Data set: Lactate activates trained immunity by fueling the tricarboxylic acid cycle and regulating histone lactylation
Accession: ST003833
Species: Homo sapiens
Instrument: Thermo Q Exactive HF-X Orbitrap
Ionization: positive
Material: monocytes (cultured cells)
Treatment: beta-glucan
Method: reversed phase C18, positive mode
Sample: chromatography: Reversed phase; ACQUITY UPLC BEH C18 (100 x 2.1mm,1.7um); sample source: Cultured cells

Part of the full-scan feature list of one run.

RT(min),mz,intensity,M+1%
4.41,629.6298,2.1e4,92
4.41,499.5755,1.9e4,71
4.41,408.1793,1.9e4,-
4.41,395.2391,3.1e4,70
4.41,491.7215,1.3e4,43
4.41,415.7395,1.3e4,36
4.41,408.9161,1.1e4,-
4.41,426.8892,1.1e4,-
4.42,509.2679,9.5e4,87
4.42,577.7695,1.5e4,52
4.42,465.7476,1.2e4,49
4.42,410.9133,1.2e4,-
4.42,506.7871,1.2e4,50
4.42,428.8856,1.2e4,-
4.42,393.1553,1.1e4,54
4.43,461.4876,2.4e4,35
4.43,461.2370,2.1e4,55
4.43,480.2004,1.8e4,27
4.43,614.6465,1.7e4,90
4.43,546.2767,1.1e4,27
4.43,622.2908,9.9e3,-
4.44,608.3122,2.2e4,28
4.44,448.0672,6.3e4,21
4.44,550.2852,4.4e4,54
4.44,466.0333,2.1e4,19
4.44,528.0339,1.3e4,36
4.45,402.2328,9.8e4,18
4.45,431.0644,4.7e4,19
4.45,415.1009,3.6e4,16
4.45,416.2119,2.4e4,21
4.45,462.0828,2.1e4,18
4.45,476.0623,1.8e4,21
4.45,461.0977,1.5e4,25
4.45,400.0459,1.3e4,-
4.45,430.2642,1.3e4,18
4.45,490.0891,1.2e4,-
4.45,430.0563,1.1e4,-
4.45,425.1234,1.1e4,-
4.45,407.1882,1.1e4,-
4.46,564.2296,6.0e4,24
4.46,393.2090,2.8e4,41
4.46,530.5022,1.2e4,-
4.46,525.2824,1.1e4,67
4.47,416.2849,2.8e4,20
4.47,394.8677,1.1e4,75
4.47,492.2087,5.5e4,23
4.47,409.7235,1.4e4,-
4.47,530.2516,1.2e4,52
4.47,516.7638,1.1e4,70
4.48,601.3665,1.9e4,30
4.49,520.2403,4.2e4,30
4.49,585.8032,2.2e4,53
4.49,501.3029,2.0e4,70
4.49,501.7586,1.0e4,65
4.49,497.1334,1.0e4,-
4.49,476.7820,1.4e4,49
4.49,446.7657,1.2e4,54
4.49,619.2917,1.0e4,-
4.49,537.2503,9.2e3,38
4.50,505.9383,2.2e4,81
4.51,594.1836,1.4e4,-
4.51,518.5477,1.3e4,94
4.51,508.2232,9.9e3,49
4.52,574.2919,9.5e3,-
4.53,621.3177,2.0e4,-
4.53,415.6870,1.2e4,-
4.53,416.2075,9.7e3,39
4.53,613.3109,9.3e3,61
4.53,409.2100,3.2e4,55
4.53,428.2171,2.1e4,55
4.53,621.4428,2.0e4,-
4.53,594.3085,1.6e4,-
4.53,574.4925,1.5e4,-
4.54,621.1924,1.8e4,-
4.54,574.6932,1.4e4,-
4.55,544.2895,1.6e4,77
4.55,471.2394,3.6e4,47
4.55,638.3132,2.9e4,33
4.55,498.5984,2.5e4,77
4.55,462.9082,1.9e4,58
4.55,599.8003,1.2e4,53
4.55,418.2079,1.1e4,27
4.55,594.5595,1.1e4,-
4.55,629.5669,9.1e3,63
4.57,410.2265,2.4e4,36
4.57,484.7849,1.7e4,56
4.57,430.7266,1.7e4,45
4.57,594.4342,1.5e4,-
4.58,461.8998,2.3e4,58
4.58,621.5683,1.6e4,-
4.59,448.2219,1.3e4,28
4.59,571.3443,1.1e4,26
4.59,468.2447,1.0e4,-
4.59,464.2661,9.7e3,60
4.60,423.2248,2.2e4,38
4.61,401.7239,4.8e4,35
4.61,446.1953,6.1e4,42
4.61,416.7131,1.8e4,57
4.61,460.6278,9.6e3,-
4.62,621.6935,1.1e4,-
4.63,580.7641,1.3e5,61
4.63,537.2773,3.3e4,45
4.63,460.4272,1.1e4,-
4.63,635.2172,9.9e3,-
4.63,460.2266,9.2e3,-
4.64,449.7366,3.2e4,47
4.64,629.3207,1.9e4,100
4.64,412.2089,1.0e4,-
4.65,527.2266,7.1e4,88
4.65,547.6106,1.6e4,90
4.65,497.9193,1.3e4,93
4.65,436.2386,1.1e4,47
4.65,444.2812,9.8e3,25
4.65,526.7318,1.0e4,-
4.66,460.2385,1.7e4,23
4.66,392.1473,1.5e4,-
4.66,413.1534,1.3e4,40
4.66,438.1868,9.2e3,-
4.67,411.2119,1.6e4,-
4.67,446.2592,7.7e4,19
4.67,506.5875,7.6e4,76
4.67,532.5986,4.9e4,81
4.67,437.2027,3.0e4,24
4.67,442.9131,2.4e4,69
4.67,460.3113,2.4e4,21
4.67,429.2326,2.2e4,24
4.67,524.7829,1.6e4,45
4.67,457.9012,1.3e4,69
4.67,443.2664,1.0e4,54
4.68,415.2534,1.2e5,19
4.68,405.5643,2.9e4,-
4.68,482.5840,2.4e4,89
4.68,437.2351,2.4e4,25
4.68,525.0336,1.1e4,-
4.70,435.4803,1.0e5,56
4.70,580.3048,7.2e4,98
4.70,543.2947,6.0e4,88
4.70,436.2320,2.2e4,-
4.70,551.2933,9.8e3,80
4.70,435.7310,9.5e4,-
4.70,531.6216,2.1e4,81
4.70,519.5943,1.6e4,-
4.70,428.7476,1.2e4,48
4.71,612.3053,1.2e4,73
4.72,394.1968,1.9e4,22
4.72,422.1935,1.7e4,-
4.72,596.3090,9.8e3,53
4.72,390.1980,9.3e3,-
4.72,427.8906,3.0e4,62
4.72,555.2822,3.0e4,54
4.72,419.1921,2.9e4,24
4.72,519.2595,1.9e4,-
4.73,489.2595,5.6e4,73
4.73,524.7583,1.8e4,-
4.73,569.3653,1.0e4,30
4.74,477.7115,2.0e4,43
4.74,478.2354,3.1e4,55
4.74,478.4862,3.1e4,-
4.74,517.1972,2.7e4,22
4.74,591.5394,1.6e4,-
4.74,637.3108,1.6e4,122
4.74,399.7237,9.3e3,-
4.74,465.7479,9.1e3,46
4.75,636.2538,7.5e4,29
4.75,524.9195,1.7e4,73
4.75,473.6337,1.2e4,-
4.75,403.2183,1.1e4,-
4.75,537.2666,1.1e4,19
4.75,406.0661,9.7e3,25
4.76,609.3148,1.1e5,100
4.76,457.2384,1.0e5,51
4.76,457.4891,1.0e5,-
4.76,443.5382,1.1e4,84
4.76,633.9699,9.9e3,77
4.76,473.4330,9.2e3,-
4.77,457.9905,2.3e4,-
4.77,592.0408,1.5e4,-
4.77,467.2319,2.4e4,29
4.77,438.7501,2.1e4,45
4.77,591.7902,2.0e4,-
4.77,637.8216,1.6e4,120
4.77,516.3015,1.5e4,-
4.79,508.2668,1.3e5,81
4.79,440.1044,9.2e4,14
4.79,497.2479,3.5e4,51
4.79,526.2928,2.9e4,-
4.79,598.3086,2.7e4,9
4.79,638.0725,2.6e4,-
4.79,446.6572,2.4e4,64
4.79,431.1926,1.7e4,56
4.79,464.2056,1.6e4,37
4.79,598.6429,1.4e4,91
4.79,642.3219,1.3e4,51
4.79,423.2340,1.2e4,41
4.79,419.0435,2.3e4,-
4.79,398.1376,2.1e4,22
4.79,490.2660,1.1e4,-
4.81,538.7813,4.1e4,38
4.81,538.5307,3.6e4,94
4.81,412.5589,2.9e4,35
4.81,585.2980,9.2e3,-
4.81,599.3453,4.7e4,56
4.81,619.8032,2.9e4,52
4.81,456.2813,2.5e4,20
4.81,515.1019,2.3e4,22
4.81,584.0646,1.7e4,36
4.81,484.1723,1.3e4,-
4.81,583.8140,1.3e4,91
4.81,589.9042,1.0e4,-
4.81,491.2710,9.5e3,48
4.81,496.3397,9.4e3,-
4.82,421.5452,2.6e4,34
4.82,483.2560,1.4e4,42
4.82,446.9060,1.2e4,69
4.82,604.9843,1.0e4,96
4.83,480.2736,3.2e4,49
4.83,507.7934,1.7e4,-
4.83,507.5426,1.0e4,74
4.84,563.2764,1.9e4,44
4.84,454.2405,1.6e4,-
4.84,555.7743,1.4e4,54
4.84,478.1850,1.0e4,40
4.84,453.9899,1.0e4,84
4.84,628.9356,1.0e4,-
4.85,452.2318,1.7e4,50
4.85,504.2649,1.1e4,33
4.85,629.6386,9.9e3,111
4.86,489.5874,2.2e4,65
4.86,473.2588,1.4e4,20
4.86,478.2033,1.3e4,56
4.86,505.2453,9.9e3,62
4.87,490.2855,5.2e4,20
4.87,481.2616,2.4e4,23
4.87,526.2756,1.5e4,74
4.87,621.3024,1.0e4,-
4.87,459.2797,9.3e4,22
4.87,558.3126,2.3e4,25
4.87,504.3377,1.6e4,-
4.87,516.2799,1.6e4,44
4.87,531.2352,1.3e4,44
4.87,463.2216,1.1e4,28
4.87,437.2553,9.9e3,-
4.88,401.5711,2.4e4,50
4.88,553.0541,1.1e4,76
4.88,443.2492,9.3e3,-
4.89,529.2981,2.3e4,22
4.89,419.2285,3.9e4,23
4.89,512.6335,1.4e4,55
4.89,553.3048,1.4e4,37
4.90,519.7643,8.5e4,53
4.90,394.1790,7.6e4,19
4.90,477.2403,3.2e4,80
4.90,508.5942,2.2e4,88
4.90,446.2605,1.6e4,18
4.91,538.9615,2.3e4,76
4.91,557.2767,1.0e4,87
4.92,458.9936,1.5e4,45
4.92,601.8166,1.2e4,24
4.93,396.2466,1.3e5,62
4.93,458.2788,8.1e4,83
4.93,433.1125,2.4e4,19
4.93,410.2393,1.3e4,42
4.93,459.2445,1.3e4,-
4.93,443.2558,9.7e3,-
4.93,428.2039,2.7e4,19
4.93,587.3163,9.6e3,76
4.94,445.2652,1.4e5,20
4.94,613.6575,2.8e4,107
4.94,460.4953,2.7e4,53
4.94,520.2919,1.5e4,80
4.94,532.7562,1.3e4,49
4.94,629.3498,1.2e4,25
4.94,394.1604,1.2e4,-
4.95,518.6034,6.8e4,80
4.95,582.8094,2.6e4,56
4.95,460.7460,2.3e4,30
4.95,560.3271,2.2e4,33
4.95,466.4490,1.5e4,-
4.95,542.3061,1.3e4,70
4.95,466.6495,1.1e4,-
4.95,466.2484,1.1e4,-
4.96,404.2154,1.2e4,-
4.96,582.5586,2.3e4,81
4.96,472.6168,2.1e4,43
4.96,592.3085,1.6e4,34
4.96,426.6023,1.3e4,85
4.98,412.2090,3.0e4,21
4.98,498.7565,2.4e4,-
4.98,565.6209,2.1e4,86
4.98,600.2662,2.0e4,34
4.98,498.2551,9.5e4,4
4.98,498.0045,9.3e4,68
4.98,648.2651,1.4e4,27
4.99,565.6025,4.8e4,73
4.99,572.8027,1.5e4,56
4.99,419.1843,1.2e4,28
4.99,415.6890,1.1e4,47
4.99,407.2301,9.5e3,50
5.00,434.2493,3.0e4,18
5.00,625.8272,1.0e4,95
5.00,594.6134,2.3e4,89
5.00,619.9376,1.7e4,-
5.01,518.8111,4.6e4,53
5.01,455.7242,3.4e4,64
5.01,494.2165,1.8e4,29
5.01,448.2570,1.7e4,75
5.01,607.2968,1.5e4,139
5.01,560.3074,1.5e4,-
5.02,619.6592,5.1e4,27
5.02,620.3275,3.2e4,-
5.02,475.2363,2.5e4,41
5.02,619.7371,2.0e4,-
5.02,622.2974,1.1e4,64
5.02,465.2473,6.2e4,-
5.02,402.1820,4.5e4,42
5.02,455.9750,3.6e4,-
5.02,496.7338,1.5e4,60
5.02,424.2092,1.3e4,-
5.02,622.9831,1.2e4,107
5.03,464.9965,5.9e4,51
5.03,534.3123,3.2e4,24
5.03,547.2580,3.2e4,49
5.03,620.1382,1.5e4,-
5.03,619.5363,1.3e4,-
5.03,465.7486,1.2e4,-
5.04,503.3063,7.2e4,21
5.04,619.9935,5.7e4,-
5.04,601.8169,3.5e4,56
5.04,525.2886,1.8e4,-
5.04,529.2866,1.4e4,44
5.04,548.3644,1.3e4,26
5.04,467.6082,1.1e4,71
5.04,555.6101,1.0e4,66
5.04,508.3053,9.6e3,67
5.05,488.2720,3.3e4,47
5.05,411.2066,2.2e4,33
5.05,551.2933,1.8e4,62
5.06,446.9133,2.5e4,76
5.07,637.3061,4.8e4,69
5.07,522.7822,1.9e4,60
5.07,620.0606,1.6e4,43
5.07,619.8099,1.4e4,-
5.07,529.5374,1.2e4,-
5.07,536.3137,1.2e4,54
5.07,459.2811,1.0e4,63
5.07,593.2987,9.5e3,62
5.07,514.3348,3.0e4,23
5.08,546.2118,2.9e4,25
5.08,486.5937,2.9e4,74
5.08,528.2011,1.1e4,21
5.08,496.2506,9.7e3,-
5.08,594.8167,9.6e3,57
5.08,403.2548,9.2e3,-
5.09,633.8152,2.3e4,60
5.09,427.2911,1.2e4,20
5.09,522.2908,9.1e3,33
5.09,580.9890,5.7e4,106
5.09,511.6083,1.4e4,52
5.09,474.7973,9.4e3,61
5.11,607.9393,6.7e4,108
5.11,604.3539,2.6e4,31
5.11,405.2139,1.2e4,-
5.12,571.3559,1.5e5,29
5.12,453.3432,4.6e4,23
5.12,557.9839,3.8e4,99
5.12,418.7399,3.0e4,37
5.12,445.1326,2.7e4,22
5.12,418.9906,2.1e4,-
5.12,536.2273,1.6e4,19
5.12,569.5967,1.6e4,76
5.13,408.7445,1.0e4,39
5.13,528.3022,9.4e3,-
5.13,434.2265,9.2e3,-
5.15,433.7253,2.6e4,-
5.15,494.2149,2.6e4,31
5.15,489.0172,1.9e4,-
5.15,430.2654,1.1e4,-
5.15,474.9413,1.0e4,72
5.15,631.3653,1.0e4,25
5.15,516.5586,9.5e3,64
5.15,488.7664,2.0e4,47
5.15,491.2838,1.8e4,74
5.15,466.1850,1.2e4,21
5.15,570.9714,9.2e3,89
5.16,532.5063,1.1e4,-
5.17,394.1970,1.1e4,24
5.17,437.7473,1.1e4,50
5.17,452.1677,1.1e4,25
5.17,422.1952,3.8e4,26
5.17,601.3254,1.3e4,67
5.18,586.8113,4.0e4,60
5.18,612.6103,2.4e4,100
5.18,412.1646,1.2e4,-
5.18,640.0223,1.1e4,98
5.18,532.2558,1.0e4,87
5.19,398.1716,1.9e4,19
5.19,617.0705,1.5e4,-
5.19,578.3378,1.4e4,33
5.19,456.6131,1.1e4,59
5.19,483.2645,1.0e4,96
